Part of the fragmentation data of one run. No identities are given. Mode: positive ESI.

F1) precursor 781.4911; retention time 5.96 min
149.1269	32
171.1044	26
286.1526	24
335.2180	61
355.1138	32
355.2595	25
357.2770	41
367.2463	36
371.2544	29
437.1934	77
438.1998	39
445.3001	39
469.3014	33
475.5710	26
498.2260	29
532.2586	26
554.2900	24
593.7638	31
709.4698	117
710.4794	34
779.4681	26
781.4902	999

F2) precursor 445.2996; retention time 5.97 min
105.0718	34
133.0993	82
135.1139	36
151.0757	43
153.1019	86
157.1026	39
159.1164	42
161.1340	37
173.0949	36
175.1148	38
180.0760	39
193.0118	34
193.1223	37
209.1385	36
227.1824	37
235.1044	69
269.1968	38
331.2658	36
410.2579	73
427.3037	39
443.2806	44
445.3037	999

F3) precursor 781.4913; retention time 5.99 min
137.1006	29
155.0745	32
187.1086	37
187.1467	44
277.2163	33
335.2173	36
353.1159	27
353.2579	30
355.2632	32
357.1964	38
361.2523	33
362.2624	41
398.2281	40
437.2000	35
445.3016	38
481.1973	33
581.2791	30
709.4709	37
710.4694	45
778.4858	32
779.5078	47
781.4929	999

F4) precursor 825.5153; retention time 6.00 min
116.0738	39
121.1069	48
151.0753	51
183.1434	38
193.1251	54
335.2184	62
351.2495	42
351.2766	55
373.1001	40
385.1455	40
419.1878	45
437.1931	64
461.3067	45
479.3109	39
483.3092	54
499.3415	39
511.3281	40
523.2937	41
693.0945	47
753.4960	39
823.5055	54
825.5175	999

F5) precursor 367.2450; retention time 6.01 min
95.0964	143
105.0693	389
107.0858	156
124.0850	182
147.0343	143
159.1117	149
173.1387	219
187.1458	162
189.1618	178
195.1165	240
214.0342	152
248.9749	143
253.1548	143
264.0188	199
267.1365	143
282.0298	280
303.1064	160
309.1935	145
337.0930	152
341.1492	156
365.2374	227
367.2461	999

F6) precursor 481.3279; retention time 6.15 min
119.0851	210
139.0745	240
149.0970	539
171.1070	179
184.0697	242
191.1025	233
273.2141	176
307.0863	167
313.2123	172
341.2075	317
357.2750	332
397.2666	569
427.3099	181
433.2579	205
435.2472	264
437.2597	498
443.2747	999
447.2383	251
463.3018	197
465.2969	291
479.2874	264
479.3022	190

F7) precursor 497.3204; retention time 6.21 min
119.0879	60
145.0658	38
184.0751	46
207.1042	48
213.1200	41
313.2084	51
333.2347	39
336.2283	39
353.1980	48
355.2677	40
367.2153	55
413.2393	39
432.2469	39
461.2902	266
461.7918	42
462.3129	58
477.2962	40
479.3096	126
481.3306	47
495.3119	108
495.3422	108
497.3199	999

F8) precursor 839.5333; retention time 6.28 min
82.0749	39
107.0838	30
171.0810	32
286.0551	38
351.2393	32
353.2616	98
354.2777	57
357.2809	42
362.2669	31
365.2271	39
366.7112	33
371.2458	36
400.6980	34
447.2605	32
450.8054	32
500.3314	52
509.3183	49
511.3401	37
512.3483	69
529.2953	34
642.3760	45
839.5331	999

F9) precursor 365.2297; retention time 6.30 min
75.8750	55
105.0670	169
115.0821	52
121.0653	53
131.0857	55
135.1178	136
142.0228	54
177.1217	54
179.1275	57
231.1079	78
241.0712	80
246.0063	81
253.0915	60
264.0172	84
275.1167	55
282.0303	101
285.1413	56
289.0857	56
302.1208	54
351.0977	53
363.2078	78
365.2292	999

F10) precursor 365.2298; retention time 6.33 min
93.0704	145
95.0843	201
131.0059	126
141.0223	121
144.0770	119
155.0372	149
159.1188	142
174.9744	119
175.0034	128
184.0681	152
187.1193	152
207.0363	123
207.1450	128
219.1596	144
261.1302	126
282.0293	166
304.7246	126
313.0819	140
320.9964	132
329.2874	151
349.1459	128
365.2266	999

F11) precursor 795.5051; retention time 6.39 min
105.0711	54
120.0900	54
142.0915	56
259.2032	52
356.2137	51
377.2043	55
406.1761	58
409.1342	58
454.2504	61
455.0825	51
456.2773	56
546.3105	52
604.3607	52
606.0821	53
624.9415	52
631.9183	61
664.4274	80
665.4327	72
779.4956	79
793.4372	56
793.5093	89
795.5056	999

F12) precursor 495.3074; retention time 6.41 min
80.9710	40
86.0977	31
105.0726	53
124.9981	86
130.0644	79
131.0653	31
147.1147	35
173.1359	32
184.0733	999
185.0802	52
186.0825	28
188.1457	60
191.1410	27
205.0894	30
222.1299	226
223.1326	61
226.1692	28
335.2052	87
367.2116	27
368.2104	38
481.3279	40
495.3070	219

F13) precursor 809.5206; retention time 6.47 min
95.0885	8
213.0983	8
277.2209	11
312.1680	8
319.2197	10
331.2168	12
351.2465	8
427.2791	13
443.2501	8
474.7124	9
479.2702	9
481.2868	9
489.1749	11
501.2871	13
531.2795	8
580.1239	8
709.4710	8
725.4023	9
737.4980	71
738.5021	27
807.0439	10
809.5220	999

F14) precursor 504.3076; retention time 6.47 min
104.1094	56
109.1051	67
131.0714	121
161.1357	91
173.0784	83
201.0947	68
206.1676	58
253.1957	66
255.1543	64
263.8679	58
291.1670	57
369.1933	79
396.3164	58
466.2971	63
468.2958	371
468.7975	157
469.2971	57
485.3598	136
487.3035	58
501.3557	143
502.3603	101
504.3074	999

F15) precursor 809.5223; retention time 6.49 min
335.2204	8
351.2503	13
352.2542	13
467.1458	7
481.2083	12
481.2511	5
481.3004	7
483.3088	7
737.4988	64
738.5058	28
739.5089	8
793.9072	6
807.9797	5
809.5229	999

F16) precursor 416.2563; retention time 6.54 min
119.0856	249
121.1024	187
125.0990	177
131.0752	172
149.1324	201
154.0784	201
159.1131	222
160.0846	191
163.1558	199
173.1375	249
174.0921	162
175.1113	218
183.1137	208
191.1025	179
194.9970	179
299.1598	166
315.1855	177
347.0936	164
353.1983	179
380.2369	264
397.3075	214
416.2534	999

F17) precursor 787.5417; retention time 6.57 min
83.1155	125
117.0905	390
131.0688	999
199.1187	127
221.1477	130
257.0314	127
347.2232	128
427.1549	135
429.8449	128
447.1825	139
465.2959	162
490.2618	144
498.7317	153
516.9146	148
607.7522	179
646.4481	151
681.1609	135
701.4398	287
701.9732	153
705.4211	132
785.4295	206
785.5210	155

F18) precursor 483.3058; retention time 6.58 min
49.0577	35
149.0945	38
151.0752	48
161.0930	32
229.1200	45
231.1410	34
257.1876	32
266.7077	32
286.0650	33
301.2070	40
313.2082	55
314.2081	32
341.2126	117
353.2109	32
397.2708	70
398.2744	45
425.2759	43
427.2787	39
463.3135	44
466.2913	37
481.3275	999
483.3061	286

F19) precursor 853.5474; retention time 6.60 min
109.0262	27
139.1157	39
153.1223	32
194.1013	25
229.1625	25
402.3149	27
411.2236	30
440.1603	26
447.8889	27
478.2621	30
481.3333	35
485.0291	29
502.7217	29
504.1803	34
555.2950	31
589.0447	29
627.2612	30
796.5546	35
827.5561	26
850.4849	29
851.5410	31
853.5486	999

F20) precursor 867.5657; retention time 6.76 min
119.0873	7
276.0903	7
325.1416	6
425.2677	11
427.2840	6
464.1905	7
465.2978	26
466.2990	11
524.3310	6
568.3060	6
584.8120	7
606.9001	7
643.4421	6
655.4360	6
795.5469	38
795.6569	6
796.5503	33
855.7579	6
865.3218	6
865.5814	9
866.0215	8
867.5654	999

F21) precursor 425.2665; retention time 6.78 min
107.0872	20
120.0808	16
123.1137	17
131.0864	22
133.1002	20
147.0801	17
149.0984	28
159.1150	16
161.1343	20
173.1290	20
203.1409	20
241.1995	17
255.2108	16
269.1841	16
319.1931	23
336.1855	28
337.2079	24
355.1750	16
355.2138	22
356.2185	18
414.7709	15
425.2661	999

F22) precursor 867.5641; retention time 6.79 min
240.1756	6
369.1964	6
425.2663	12
426.2645	8
427.2894	7
450.1259	6
465.2968	17
467.3145	13
490.7858	7
493.3258	7
495.1555	6
538.7724	6
561.2712	6
606.1756	6
625.4437	6
772.4792	6
795.5450	43
796.5500	17
857.2237	6
865.4830	9
865.5264	6
867.5651	999

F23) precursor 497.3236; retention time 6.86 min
109.0678	43
124.0527	26
173.1334	36
187.0324	28
207.1423	23
260.2092	32
271.0890	24
272.1242	24
309.6620	24
321.2246	24
336.2284	27
347.7384	29
351.1808	36
355.2253	32
371.2380	30
409.8745	23
433.2690	33
479.3119	57
480.2999	28
480.3316	23
495.3081	158
497.3228	999

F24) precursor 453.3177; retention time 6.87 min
109.1023	439
115.0386	745
133.1054	439
137.1354	407
149.1306	396
154.0858	486
155.1116	380
159.1158	491
162.1392	777
185.0963	396
192.0656	396
225.1345	418
229.1145	380
291.1206	412
317.2430	999
327.1785	418
334.1466	407
337.2052	851
355.2097	576
383.2166	391
396.7878	396
447.2448	391

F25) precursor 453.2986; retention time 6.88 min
109.1016	84
159.0807	71
165.0946	87
173.0864	66
189.1263	121
192.0683	70
205.1130	84
239.1305	66
248.0190	88
255.1688	72
259.1169	68
261.1024	135
317.2025	70
318.2529	109
337.2018	165
339.1973	85
355.2243	95
356.2199	79
389.2133	141
404.1874	67
447.2520	82
453.2986	999

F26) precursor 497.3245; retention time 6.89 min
95.0876	38
113.0989	39
160.1029	44
219.0618	40
229.0664	49
241.9393	41
254.1616	41
289.1296	43
291.2054	38
317.2395	47
350.2563	40
350.7408	38
351.1908	63
351.8692	41
353.1890	52
355.2161	111
363.1300	43
388.2022	49
429.4700	42
477.2863	49
495.3065	85
497.3228	999

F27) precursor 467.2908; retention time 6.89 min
94.8561	136
147.0295	147
147.0656	159
155.0114	162
169.0507	140
173.1570	142
189.1263	149
230.0151	134
253.0662	136
256.0476	134
289.0587	136
319.1771	138
340.1894	138
348.9071	162
351.1775	168
427.2820	453
429.3009	166
438.2906	247
439.7853	145
447.3214	168
465.2939	391
467.2936	999

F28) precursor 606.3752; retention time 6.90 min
103.0755	72
111.1140	46
131.0688	53
174.0869	53
193.1250	51
311.1969	60
313.1736	47
316.1923	48
318.2116	52
327.1854	56
343.2268	59
345.2081	50
351.1891	46
355.2090	107
355.2598	57
538.2558	51
570.3637	488
570.8655	527
571.3720	52
571.8673	57
604.3829	62
606.3760	999

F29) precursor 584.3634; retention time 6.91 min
103.0755	52
110.1083	28
123.0432	27
124.0826	28
131.0712	43
159.1209	27
193.1250	28
214.0480	57
317.2119	54
337.2025	48
377.2393	36
387.2060	28
393.1766	29
398.2080	27
490.8214	31
519.8281	33
548.3547	371
548.8528	207
549.3535	51
549.8633	48
581.3543	36
584.3624	999

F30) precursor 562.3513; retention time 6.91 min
131.0701	34
149.0985	34
174.0554	53
279.2173	37
315.1433	35
321.2364	42
335.2291	45
346.1894	34
353.2434	82
408.2021	36
444.2616	34
488.7446	39
497.1172	38
514.2831	34
526.3360	526
526.8401	442
526.9410	36
527.3400	124
559.3312	38
560.0757	37
560.3651	40
562.3511	999

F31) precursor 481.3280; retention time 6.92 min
95.0809	48
119.0917	52
157.1036	47
165.0894	62
187.0744	65
192.1095	54
257.2324	50
269.1124	55
281.1026	64
298.9381	48
302.2141	50
317.2404	72
325.1129	51
335.1868	50
337.2002	53
343.2194	96
396.0438	48
397.2792	65
409.2711	52
413.2421	48
463.3197	64
481.3281	999

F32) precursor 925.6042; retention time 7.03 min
131.0688	16
202.1457	10
245.1283	10
301.1406	61
302.1430	14
336.1371	11
467.8594	12
495.3411	11
516.2773	11
517.3575	10
560.1978	10
631.4337	11
698.0695	12
723.1930	11
743.9217	10
745.3972	11
853.5820	39
854.5936	13
922.0242	19
922.8658	10
923.0180	15
925.6062	999

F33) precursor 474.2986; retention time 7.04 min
106.0740	64
133.0986	88
149.0945	67
185.1346	77
194.1097	73
201.0972	104
201.1588	65
264.0684	64
279.0587	63
290.6866	58
333.1807	70
337.1164	64
355.1238	93
429.2891	87
430.3050	65
431.2993	83
432.3174	64
438.2882	487
438.7876	141
439.2864	101
439.7895	68
474.2973	999

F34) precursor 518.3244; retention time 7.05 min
95.0847	38
117.0899	33
144.9589	36
147.9251	33
159.0331	32
172.1201	34
201.0929	45
245.1247	33
271.1544	32
301.1388	35
330.9636	37
337.2462	34
341.2042	32
353.2015	59
413.2784	33
482.3126	86
482.8141	54
489.3235	74
489.8279	42
515.3320	33
515.3803	32
518.3234	999

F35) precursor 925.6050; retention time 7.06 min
109.0719	22
136.0813	14
139.0721	15
292.2036	18
301.1400	75
302.1408	32
353.2004	21
427.2827	16
534.3196	15
535.2667	15
557.1672	15
590.6384	20
631.4267	16
638.2108	17
688.7102	15
853.5870	30
853.7177	16
854.5790	17
855.5711	17
922.0128	19
924.0107	15
925.6045	999

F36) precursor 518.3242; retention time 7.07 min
121.1003	57
126.1284	91
133.1009	92
136.0133	62
152.0836	60
201.0957	56
218.1485	56
251.1723	59
254.1996	57
265.1479	66
281.1839	68
320.8863	57
353.2006	115
361.8885	62
376.7567	58
414.9897	55
489.2841	99
489.3556	64
490.2971	62
515.2840	64
515.3637	88
518.3222	999

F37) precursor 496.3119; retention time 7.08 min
86.0960	129
89.0596	68
103.0775	68
111.0448	72
122.0931	72
123.1213	81
130.0888	72
131.0515	67
185.1017	72
238.9861	85
241.1745	67
245.1502	78
285.2957	75
317.0341	72
317.9516	117
327.2311	76
427.2844	134
428.2905	68
429.2727	151
429.3096	72
467.3029	205
496.3112	999

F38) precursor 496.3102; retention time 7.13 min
92.0599	54
93.0724	58
107.0858	83
133.1031	54
147.0328	58
150.0970	58
152.0828	62
173.1334	78
179.0795	59
185.0963	56
192.1069	54
199.1524	60
213.0834	58
215.0998	89
252.1341	57
331.1609	86
388.2217	55
431.2482	57
435.2352	90
447.2720	70
487.3040	67
496.3108	999

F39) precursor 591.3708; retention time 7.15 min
115.0791	35
131.0694	107
154.0735	34
163.0341	32
163.1153	32
181.1045	45
230.1135	39
247.2033	36
257.1591	34
259.1394	34
287.1948	34
301.1544	35
313.2108	51
319.2220	32
331.1745	59
353.1943	41
526.8405	42
555.3634	377
555.8630	223
556.3605	66
556.8651	110
591.3720	999

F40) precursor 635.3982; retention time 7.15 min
74.0318	44
97.0997	48
131.0692	47
149.1342	47
163.1067	43
241.1564	45
313.2073	46
316.1641	45
327.2204	44
339.2251	52
353.1994	81
421.2612	52
478.2496	45
518.6248	51
545.3608	60
570.3457	59
599.3884	219
599.8944	286
600.3845	111
632.4537	51
633.4406	76
635.3954	999

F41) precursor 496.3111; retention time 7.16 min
90.9759	93
128.0378	76
145.1021	99
149.1366	76
152.1450	84
190.1295	77
192.0464	75
222.9786	90
223.1093	76
231.0958	77
305.1484	83
321.2126	94
343.2343	76
357.2368	106
429.2971	85
448.2933	91
467.3039	167
468.3415	77
477.2939	120
493.2938	103
493.3790	77
496.3119	999

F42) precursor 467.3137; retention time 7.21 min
133.0986	49
137.0982	41
149.0978	39
150.0995	46
152.0728	50
161.1157	39
191.1066	39
237.1397	43
243.1406	38
256.1241	41
317.2433	129
318.2544	47
321.2006	73
339.2245	125
340.2198	40
353.1026	37
357.2331	120
429.3147	78
462.7568	39
464.3120	78
465.3001	57
467.3122	999

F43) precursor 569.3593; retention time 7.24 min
103.0407	25
123.1147	20
143.0862	21
149.0937	22
171.0680	18
199.1441	19
201.1578	19
301.1364	26
303.1391	25
323.2617	18
357.2302	22
361.1812	48
362.1904	23
373.0157	20
379.1802	25
533.3438	99
540.3527	28
540.8551	61
541.3577	19
566.8049	20
567.3555	28
569.3585	999

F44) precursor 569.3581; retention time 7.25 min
103.0411	21
117.0904	28
119.0851	20
127.0767	19
133.0859	23
179.1194	21
209.1182	32
226.9490	21
293.1717	25
301.1425	19
303.1483	33
327.2237	31
339.2215	22
361.1795	40
385.1919	20
419.2218	26
533.3489	49
533.8447	22
534.3486	24
540.3557	64
540.8599	30
569.3581	999

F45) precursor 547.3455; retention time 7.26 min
103.0351	28
109.0511	19
117.0916	19
125.0056	16
139.0721	23
159.0681	17
173.0848	17
237.0782	19
313.2790	17
320.0638	16
345.2391	28
353.1978	20
375.1969	20
417.7072	17
432.2510	18
503.3415	22
511.3339	55
518.3470	36
544.3560	17
545.3325	30
545.3654	22
547.3438	999

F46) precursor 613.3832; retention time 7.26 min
81.0694	46
107.0849	55
115.0053	45
136.0790	55
291.2318	45
301.1519	46
309.2421	45
321.2268	62
333.2401	134
345.2460	89
346.2739	53
357.2212	82
407.4711	46
422.1026	53
429.2968	53
577.3444	68
577.3787	96
577.8809	79
584.3819	63
584.8901	72
611.3923	73
613.3823	999

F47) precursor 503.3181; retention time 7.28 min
97.0644	68
108.0900	43
119.0894	43
150.9530	36
170.9691	35
182.1143	35
194.1041	79
202.9576	35
208.0903	39
209.0837	36
245.1314	44
259.1423	37
273.1695	38
346.2717	38
423.2224	37
447.2891	39
467.3068	525
467.8077	312
468.3099	76
468.8071	142
501.3451	66
503.3170	999

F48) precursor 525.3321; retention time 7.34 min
95.0460	30
105.0670	28
108.0900	31
119.0895	28
133.0848	35
133.1009	33
181.1178	29
208.0561	32
313.2053	48
315.1821	32
389.2091	54
412.0347	30
467.3448	48
481.3642	157
482.3707	57
489.3388	52
490.3206	32
495.3370	36
496.3301	123
496.8282	50
499.3759	35
525.3307	999

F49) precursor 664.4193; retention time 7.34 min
99.0844	32
131.0698	68
193.1209	32
266.2081	37
278.1852	34
339.2242	34
343.2185	41
345.2439	43
350.2641	37
357.2321	41
413.7636	32
536.8087	33
559.7794	32
599.4010	49
628.4079	403
628.9081	206
629.4052	103
630.4077	65
645.4609	42
661.3740	36
661.4611	76
664.4179	999

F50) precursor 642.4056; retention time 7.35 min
116.0802	46
131.0708	96
220.9469	40
301.1334	42
321.2129	44
321.2422	75
327.2292	48
339.2189	65
343.2173	104
345.2372	70
346.2673	80
347.2884	47
357.2329	62
358.2575	39
577.8884	42
606.3945	404
606.8962	243
607.3985	91
639.4047	90
640.4191	63
640.4896	58
642.4049	999

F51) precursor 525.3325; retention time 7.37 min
117.0590	35
154.8122	39
163.0798	38
283.1776	36
298.1672	40
301.2197	38
331.1266	38
346.7125	34
355.2239	74
363.1075	33
371.1918	34
381.3394	45
383.8630	34
387.3529	36
389.2192	80
447.2518	39
484.3991	34
489.3163	54
489.3470	47
496.3340	117
496.8278	105
525.3317	999

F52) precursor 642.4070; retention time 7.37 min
99.0785	64
115.0782	47
123.1191	54
131.0670	98
133.0895	55
319.2249	81
321.2403	391
322.2420	109
329.2085	54
343.2211	906
344.2260	280
345.2337	70
346.2700	644
347.2757	92
371.1741	52
377.2096	48
606.3961	358
606.8972	317
607.0765	49
607.3995	78
608.3654	65
642.4033	999

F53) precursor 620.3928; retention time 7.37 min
321.2399	999
322.2437	249
323.2440	39
351.9561	22
357.2505	40
393.9702	40
475.9969	21
477.9906	55
540.0055	87
558.0184	46
584.3809	74
584.8796	40
585.3854	34
620.3927	188

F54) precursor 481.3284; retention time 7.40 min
79.0789	51
119.0353	48
138.0916	51
141.0154	49
149.0589	60
165.0901	145
166.0957	56
187.1494	48
191.1012	76
225.0585	52
237.1091	49
310.7127	51
315.2316	71
330.8734	52
343.2198	95
345.2393	104
346.2720	51
444.4964	49
463.3156	77
478.3366	64
479.3189	121
481.3289	999

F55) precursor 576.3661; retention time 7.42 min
123.0883	42
147.0826	48
173.1309	40
187.1529	46
230.1208	45
257.1272	40
291.2325	56
301.1427	87
302.8906	44
311.2540	67
325.1022	42
416.2583	45
451.2776	50
511.8472	39
539.1188	45
540.3542	281
540.8571	269
541.3613	83
542.3509	43
547.3541	73
571.4667	46
576.3653	999

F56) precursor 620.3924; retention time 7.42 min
117.0922	53
247.9369	37
270.9437	36
289.1272	38
289.9427	44
321.2408	162
331.9538	60
357.2434	37
373.9633	50
393.9719	112
413.9819	68
415.9726	90
455.9861	102
475.9953	107
477.9872	168
540.0060	354
541.0129	38
558.0143	143
584.3835	120
584.8879	99
591.3917	43
620.3915	999

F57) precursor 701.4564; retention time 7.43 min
119.0807	36
131.0766	38
133.0884	42
176.9762	48
203.1788	40
211.1529	40
233.1706	37
499.8203	37
506.8089	41
612.4095	43
612.9046	53
613.9214	36
679.4658	62
693.9636	37
697.3875	52
697.4897	43
697.9116	36
698.4463	66
698.5355	48
699.3909	43
699.5363	43
701.4562	999

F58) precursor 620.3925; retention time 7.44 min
117.0890	59
267.9380	50
269.9352	50
289.9428	120
311.9503	51
321.2388	182
331.9547	64
353.9561	60
393.9710	118
413.9761	108
415.9726	51
455.9869	75
457.9803	78
475.9952	91
477.9890	178
540.0068	383
541.0173	47
558.0148	131
584.3862	64
584.8807	104
591.3894	71
620.3923	999

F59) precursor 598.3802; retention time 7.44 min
108.0880	18
117.0896	47
128.0580	19
193.0870	17
233.2191	19
273.1977	17
297.2392	21
299.2535	19
301.1386	41
302.1500	25
309.2398	24
313.2068	31
321.2355	28
322.2428	26
343.2157	23
562.3652	111
562.8664	55
563.3633	43
569.3787	65
569.5197	20
569.8696	19
598.3774	999

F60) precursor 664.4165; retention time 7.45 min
95.0886	50
233.1727	46
277.2111	41
281.1739	38
297.0593	28
301.1402	32
319.1396	35
333.0754	28
343.2220	58
367.2692	43
373.1959	28
402.8776	29
588.8474	28
614.5294	29
628.3582	40
628.4022	40
628.9047	42
635.4086	103
635.7974	27
661.4625	38
662.3973	193
664.4169	999

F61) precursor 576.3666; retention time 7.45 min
103.0351	40
117.0893	33
131.0710	44
151.1559	30
175.1307	35
232.0457	32
259.1281	29
290.2089	32
301.1442	47
321.2388	44
371.2437	34
375.2029	34
385.2233	37
421.2496	33
511.3164	51
530.3568	34
540.3569	149
540.8519	88
547.3533	39
547.8668	44
553.9295	35
576.3653	999

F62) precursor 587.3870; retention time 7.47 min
93.0717	399
103.0406	979
111.0867	409
131.0721	546
147.1187	546
156.0803	385
173.1334	634
175.1335	492
279.2319	770
301.1419	804
303.1441	439
355.2146	448
414.3298	439
419.2239	999
430.3273	443
477.2632	516
533.2862	439
535.3071	638
535.3472	448
584.8364	429
585.3586	911
585.3673	716

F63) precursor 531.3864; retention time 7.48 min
95.0866	24
131.0729	27
138.0612	27
173.1596	26
201.0993	22
230.1172	52
329.1758	22
331.2215	23
387.3370	22
432.0404	22
440.1605	26
467.3036	32
477.2760	22
496.3282	482
496.8295	235
497.3308	113
497.8158	23
497.8456	41
501.3145	29
509.2641	29
529.3980	22
531.3861	999

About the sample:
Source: Mus musculus
MS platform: maXis
Time: day after treatment: d13
Treatment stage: Post-treatment
Method: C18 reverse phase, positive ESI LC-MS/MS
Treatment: 6SL in drinking water
Material: feces
Accession: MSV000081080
